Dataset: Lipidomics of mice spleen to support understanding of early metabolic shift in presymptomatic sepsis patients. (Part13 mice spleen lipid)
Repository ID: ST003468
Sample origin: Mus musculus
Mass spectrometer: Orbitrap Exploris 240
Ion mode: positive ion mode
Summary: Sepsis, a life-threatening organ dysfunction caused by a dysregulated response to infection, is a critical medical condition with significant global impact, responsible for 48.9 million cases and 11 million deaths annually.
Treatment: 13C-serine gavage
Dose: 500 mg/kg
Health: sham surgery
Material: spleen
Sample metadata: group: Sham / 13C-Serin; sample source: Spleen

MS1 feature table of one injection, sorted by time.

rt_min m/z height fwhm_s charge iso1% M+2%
1.64 409.231 2.3e5 4 1 28 -
1.66 532.421 8.6e5 4 1 34 6
1.66 504.390 7.3e5 4 1 33 -
1.66 508.376 6.1e5 5 1 28 5
1.66 381.300 5.6e5 4 1 21 -
1.66 219.174 3.1e5 8 - - -
1.66 518.405 2.5e5 4 1 36 -
1.68 441.321 7.3e5 4 1 28 -
1.68 481.314 5.6e5 4 1 27 -
1.68 476.358 4.9e5 4 1 33 -
1.68 459.332 2.6e5 3 1 27 -
1.70 464.314 3.9e5 5 1 26 -
1.72 505.087 3.5e5 4 1 42 32
1.72 523.097 3.2e5 7 1 47 34
1.72 540.124 3.0e5 4 1 45 28
1.73 345.279 9.1e5 4 1 24 -
1.73 385.271 3.0e5 4 1 24 -
1.73 650.439 2.7e5 12 1 38 -
1.74 462.313 1.0e6 4 1 31 -
1.74 389.224 3.9e5 4 1 24 -
1.74 434.282 3.9e5 3 1 33 -
1.74 333.161 2.1e5 4 1 20 -
1.80 464.410 2.4e5 4 1 29 -
1.81 369.200 1.9e6 3 1 26 4
1.81 354.337 2.3e5 5 - - -
1.82 521.118 2.9e5 4 1 47 28
1.82 716.552 2.6e5 4 1 41 -
1.83 358.368 1.6e6 4 1 28 3
1.83 300.290 6.0e5 3 1 19 -
1.87 672.526 3.9e5 4 1 34 6
1.88 523.097 9.0e5 4 1 47 35
1.88 886.610 3.2e5 5 1 50 20
1.88 540.124 2.4e5 5 1 48 -
1.88 568.155 2.1e5 5 1 45 -
1.89 540.160 3.3e5 4 1 51 32
1.90 408.293 2.1e6 4 1 25 3
1.90 470.215 1.2e6 4 1 28 46
1.90 628.499 5.2e5 5 1 34 7
1.91 546.353 3.7e5 4 1 33 -
1.92 387.311 6.9e5 4 1 23 5
1.92 427.303 6.8e5 4 1 29 -
1.92 842.584 4.7e5 5 1 56 18
1.92 530.384 2.5e5 3 1 31 -
1.92 450.379 2.4e5 4 1 30 -
1.94 454.389 1.2e6 4 1 30 5
1.94 584.473 6.2e5 3 1 33 -
1.94 799.561 3.0e5 4 1 28 -
1.96 326.305 3.8e5 3 - - -
1.96 314.342 2.4e5 3 - - -
1.97 369.200 1.6e6 4 - - -
1.98 523.097 5.1e5 3 - - -
2.00 540.448 8.1e5 6 - - -
2.00 626.214 6.8e5 6 - - -
2.01 227.022 1.9e6 4 - - -
2.01 248.059 1.7e6 5 - - -
2.01 225.061 1.6e6 5 - - -
2.01 285.010 1.5e6 5 - - -
2.01 503.108 1.5e6 5 - - -
2.01 581.187 1.1e6 5 - - -
2.01 267.000 9.4e5 4 - - -
2.01 429.088 9.1e5 5 - - -
2.01 341.055 7.7e5 4 - - -
2.01 250.038 6.4e5 5 - - -
2.02 227.451 1.1e6 5 - - -
2.02 504.108 1.1e6 5 - - -
2.02 207.033 1.1e6 3 - - -
2.02 536.166 9.0e5 5 - - -
2.02 282.051 6.8e5 5 - - -
2.03 268.978 8.7e5 5 - - -
2.03 600.221 6.7e5 6 - - -
2.04 496.421 1.3e6 3 - - -
2.05 523.324 1.7e6 3 1 42 -
2.05 546.400 1.5e6 3 1 33 -
2.05 539.298 7.6e5 3 - - -
2.09 523.097 5.4e5 4 - - -
2.09 270.315 4.6e5 3 - - -
2.09 540.123 4.6e5 3 - - -
2.10 597.116 3.9e5 5 - - -
2.10 667.480 3.5e5 5 2 74 -
2.10 422.399 3.3e5 3 - - -
2.10 214.918 2.5e5 5 - - -
2.10 350.892 2.3e5 3 - - -
2.10 570.458 2.1e5 48 - - -
2.11 452.395 7.7e5 5 1 25 -
2.11 645.466 3.1e5 4 2 69 -
2.12 670.511 5.1e5 5 1 42 -
2.14 742.637 1.4e6 3 1 45 -
2.14 741.640 3.0e5 3 - - -
2.14 623.453 2.3e5 5 2 95 -
2.15 693.536 1.1e6 6 - - -
2.15 509.345 2.9e5 4 1 24 -
2.15 678.470 2.8e5 4 1 31 -
2.16 626.484 6.4e5 5 1 35 -
2.16 798.426 4.8e5 6 1 56 -
2.16 669.548 3.3e5 5 - - -
2.16 331.248 2.4e5 8 - - -
2.16 748.490 2.3e5 3 2 114 -
2.17 313.274 2.7e6 5 1 19 -
2.17 713.512 2.6e6 4 1 45 9
2.17 690.533 2.6e6 6 - - -
